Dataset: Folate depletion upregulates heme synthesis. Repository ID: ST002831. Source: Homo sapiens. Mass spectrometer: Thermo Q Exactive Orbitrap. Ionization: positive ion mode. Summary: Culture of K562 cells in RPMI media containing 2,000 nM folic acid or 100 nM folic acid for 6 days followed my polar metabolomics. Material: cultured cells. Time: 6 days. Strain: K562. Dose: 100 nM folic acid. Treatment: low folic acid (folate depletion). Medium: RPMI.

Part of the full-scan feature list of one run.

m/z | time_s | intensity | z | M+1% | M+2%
450.019 | 597 | 1.7e5 | - | - | -
279.686 | 597 | 1.6e5 | - | - | -
156.027 | 597 | 1.6e5 | - | - | -
510.103 | 597 | 1.4e5 | - | - | -
544.119 | 597 | 1.3e5 | - | - | -
174.076 | 597 | 1.2e5 | - | - | -
238.092 | 597 | 1.1e5 | - | - | -
360.150 | 597 | 1.0e5 | - | - | -
227.223 | 599 | 6.6e5 | - | - | -
132.066 | 599 | 6.6e5 | - | - | -
310.113 | 599 | 6.6e5 | - | - | -
230.042 | 599 | 3.8e5 | - | - | -
184.141 | 599 | 3.6e5 | - | - | -
245.077 | 599 | 3.5e5 | - | - | -
114.055 | 599 | 2.7e5 | - | - | -
292.103 | 599 | 2.4e5 | - | - | -
450.006 | 599 | 2.2e5 | - | - | -
185.056 | 599 | 2.0e5 | - | - | -
101.071 | 599 | 2.0e5 | - | - | -
139.123 | 599 | 1.1e5 | - | - | -
522.137 | 602 | 1.3e6 | 1 | 19 | -
361.052 | 602 | 1.2e6 | - | - | -
127.061 | 602 | 4.0e5 | - | - | -
402.067 | 602 | 1.7e5 | - | - | -
214.035 | 602 | 1.7e5 | - | - | -
383.034 | 602 | 1.6e5 | - | - | -
339.092 | 602 | 1.5e5 | - | - | -
277.180 | 602 | 1.2e5 | - | - | -
340.054 | 602 | 1.1e5 | - | - | -
184.067 | 604 | 1.0e6 | - | - | -
677.133 | 604 | 6.9e5 | 1 | 26 | -
110.035 | 604 | 4.6e5 | - | - | -
178.071 | 604 | 4.3e5 | - | - | -
322.043 | 604 | 3.1e5 | - | - | -
245.061 | 604 | 2.9e5 | - | - | -
417.048 | 604 | 2.5e5 | - | - | -
378.070 | 604 | 2.3e5 | - | - | -
655.116 | 604 | 1.9e5 | - | - | -
348.070 | 604 | 1.8e5 | - | - | -
100.039 | 604 | 1.4e5 | - | - | -
325.043 | 604 | 1.3e5 | - | - | -
166.128 | 604 | 1.2e5 | - | - | -
302.048 | 604 | 1.1e5 | - | - | -
234.061 | 604 | 1.1e5 | - | - | -
249.064 | 604 | 1.1e5 | - | - | -
663.454 | 604 | 1.1e5 | - | - | -
299.087 | 604 | 1.0e5 | - | - | -
105.111 | 606 | 1.1e6 | - | - | -
259.093 | 606 | 6.9e5 | - | - | -
112.051 | 606 | 4.3e5 | - | - | -
431.073 | 606 | 3.2e5 | - | - | -
192.087 | 606 | 3.1e5 | - | - | -
275.053 | 606 | 2.6e5 | - | - | -
308.065 | 606 | 2.2e5 | - | - | -
280.066 | 606 | 2.1e5 | - | - | -
248.077 | 606 | 1.9e5 | - | - | -
946.152 | 606 | 1.8e5 | - | - | -
134.081 | 606 | 1.5e5 | - | - | -
117.066 | 606 | 1.3e5 | - | - | -
264.040 | 606 | 1.3e5 | - | - | -
215.016 | 608 | 1.5e6 | - | - | -
138.055 | 608 | 1.3e6 | - | - | -
276.119 | 608 | 1.0e6 | 1 | 11 | -
215.067 | 608 | 9.3e5 | 1 | 15 | -
216.050 | 608 | 8.3e5 | - | - | -
405.010 | 608 | 6.7e5 | - | - | -
166.064 | 608 | 6.0e5 | - | - | -
205.082 | 608 | 5.6e5 | - | - | -
277.151 | 608 | 5.3e5 | - | - | -
166.079 | 608 | 4.9e5 | - | - | -
220.082 | 608 | 4.8e5 | - | - | -
309.129 | 608 | 4.2e5 | - | - | -
132.077 | 608 | 4.1e5 | - | - | -
210.061 | 608 | 3.6e5 | - | - | -
422.036 | 608 | 3.2e5 | - | - | -
270.045 | 608 | 3.2e5 | - | - | -
261.570 | 608 | 2.9e5 | - | - | -
300.084 | 608 | 2.6e5 | - | - | -
315.059 | 608 | 2.5e5 | - | - | -
168.066 | 608 | 2.5e5 | - | - | -
773.153 | 608 | 2.2e5 | - | - | -
126.055 | 608 | 1.8e5 | - | - | -
193.035 | 608 | 1.7e5 | - | - | -
202.108 | 608 | 1.4e5 | - | - | -
114.066 | 608 | 1.2e5 | - | - | -
216.015 | 608 | 1.1e5 | - | - | -
159.117 | 608 | 1.1e5 | - | - | -
163.133 | 608 | 1.1e5 | - | - | -
259.114 | 608 | 1.0e5 | - | - | -
171.138 | 608 | 1.0e5 | - | - | -
324.059 | 610 | 8.6e5 | 1 | 11 | -
476.098 | 610 | 5.8e5 | - | - | -
123.041 | 610 | 5.0e5 | - | - | -
615.155 | 610 | 4.8e5 | 1 | 31 | -
144.066 | 610 | 4.7e5 | - | - | -
166.077 | 610 | 4.5e5 | - | - | -
709.329 | 610 | 3.6e5 | 3 | 105 | -
167.068 | 610 | 3.1e5 | - | - | -
274.092 | 610 | 2.7e5 | - | - | -
273.119 | 610 | 1.8e5 | - | - | -
209.032 | 610 | 1.7e5 | - | - | -
166.014 | 610 | 1.6e5 | - | - | -
237.196 | 610 | 1.5e5 | - | - | -
164.034 | 610 | 1.5e5 | - | - | -
224.077 | 610 | 1.4e5 | - | - | -
227.055 | 610 | 1.2e5 | - | - | -
180.029 | 610 | 1.1e5 | - | - | -
277.103 | 610 | 1.1e5 | - | - | -
757.088 | 610 | 1.1e5 | - | - | -
630.072 | 612 | 7.3e5 | 1 | 22 | -
104.103 | 612 | 3.8e5 | - | - | -
652.053 | 612 | 2.5e5 | - | - | -
171.005 | 612 | 1.8e5 | - | - | -
240.108 | 612 | 1.6e5 | - | - | -
130.159 | 612 | 1.2e5 | - | - | -
204.050 | 615 | 1.0e6 | - | - | -
174.040 | 615 | 3.5e5 | - | - | -
365.114 | 615 | 2.1e5 | - | - | -
657.303 | 615 | 1.9e5 | 2 | 60 | -
289.067 | 615 | 1.9e5 | - | - | -
104.135 | 615 | 1.8e5 | - | - | -
166.130 | 615 | 1.6e5 | - | - | -
119.086 | 615 | 1.6e5 | - | - | -
157.013 | 615 | 1.4e5 | - | - | -
356.130 | 615 | 1.4e5 | - | - | -
214.969 | 615 | 1.4e5 | - | - | -
111.008 | 615 | 1.3e5 | - | - | -
144.048 | 617 | 6.6e5 | - | - | -
233.066 | 617 | 6.0e5 | - | - | -
104.111 | 617 | 5.0e5 | - | - | -
215.055 | 617 | 4.4e5 | - | - | -
262.103 | 617 | 3.7e5 | - | - | -
260.077 | 617 | 3.1e5 | - | - | -
105.104 | 617 | 2.3e5 | - | - | -
187.024 | 617 | 2.2e5 | - | - | -
868.139 | 617 | 2.1e5 | - | - | -
104.079 | 617 | 1.6e5 | - | - | -
113.023 | 617 | 1.6e5 | - | - | -
106.111 | 617 | 1.4e5 | - | - | -
278.123 | 617 | 1.3e5 | - | - | -
166.082 | 617 | 1.1e5 | - | - | -
434.573 | 617 | 1.1e5 | - | - | -
155.045 | 619 | 6.6e5 | - | - | -
387.095 | 619 | 2.5e5 | - | - | -
235.093 | 619 | 2.2e5 | - | - | -
127.050 | 619 | 2.0e5 | - | - | -
182.085 | 619 | 1.4e5 | - | - | -
228.232 | 619 | 1.3e5 | - | - | -
284.086 | 619 | 1.2e5 | - | - | -
167.034 | 619 | 1.0e5 | - | - | -
171.077 | 619 | 1.0e5 | - | - | -
188.053 | 621 | 7.6e5 | - | - | -
349.055 | 621 | 3.7e5 | - | - | -
137.046 | 621 | 2.1e5 | - | - | -
255.048 | 621 | 1.8e5 | - | - | -
200.103 | 621 | 1.8e5 | - | - | -
315.119 | 621 | 1.6e5 | - | - | -
346.048 | 621 | 1.4e5 | - | - | -
210.035 | 621 | 1.3e5 | - | - | -
411.067 | 621 | 1.3e5 | - | - | -
234.185 | 621 | 1.2e5 | - | - | -
365.104 | 623 | 2.2e5 | - | - | -
347.168 | 623 | 1.9e5 | - | - | -
492.009 | 623 | 1.3e5 | - | - | -
222.097 | 623 | 1.1e5 | - | - | -
187.072 | 623 | 1.1e5 | - | - | -
513.978 | 623 | 1.1e5 | - | - | -
262.151 | 623 | 1.0e5 | - | - | -
191.067 | 625 | 1.3e6 | 1 | 6 | -
263.013 | 625 | 6.9e5 | - | - | -
112.112 | 625 | 4.1e5 | - | - | -
104.111 | 625 | 2.5e5 | - | - | -
203.223 | 625 | 2.3e5 | - | - | -
184.145 | 625 | 2.2e5 | - | - | -
278.987 | 625 | 1.8e5 | - | - | -
156.029 | 625 | 1.3e5 | - | - | -
712.223 | 625 | 1.2e5 | - | - | -
129.139 | 628 | 1.2e6 | 1 | 9 | -
229.022 | 628 | 4.0e5 | - | - | -
215.223 | 628 | 3.2e5 | - | - | -
72.081 | 628 | 2.9e5 | - | - | -
250.051 | 628 | 2.9e5 | - | - | -
252.048 | 628 | 2.0e5 | - | - | -
236.124 | 628 | 1.9e5 | - | - | -
184.082 | 628 | 1.1e5 | - | - | -
144.048 | 630 | 9.1e5 | - | - | -
234.077 | 630 | 8.6e5 | - | - | -
164.009 | 630 | 4.9e5 | - | - | -
283.046 | 630 | 2.5e5 | - | - | -
315.174 | 630 | 2.3e5 | - | - | -
232.141 | 630 | 2.3e5 | - | - | -
305.028 | 630 | 2.3e5 | - | - | -
293.084 | 630 | 2.2e5 | - | - | -
185.991 | 630 | 1.9e5 | - | - | -
318.080 | 630 | 1.8e5 | - | - | -
89.107 | 630 | 1.8e5 | - | - | -
212.056 | 630 | 1.2e5 | - | - | -
205.023 | 630 | 1.1e5 | - | - | -
131.118 | 632 | 7.1e5 | - | - | -
114.092 | 632 | 4.7e5 | - | - | -
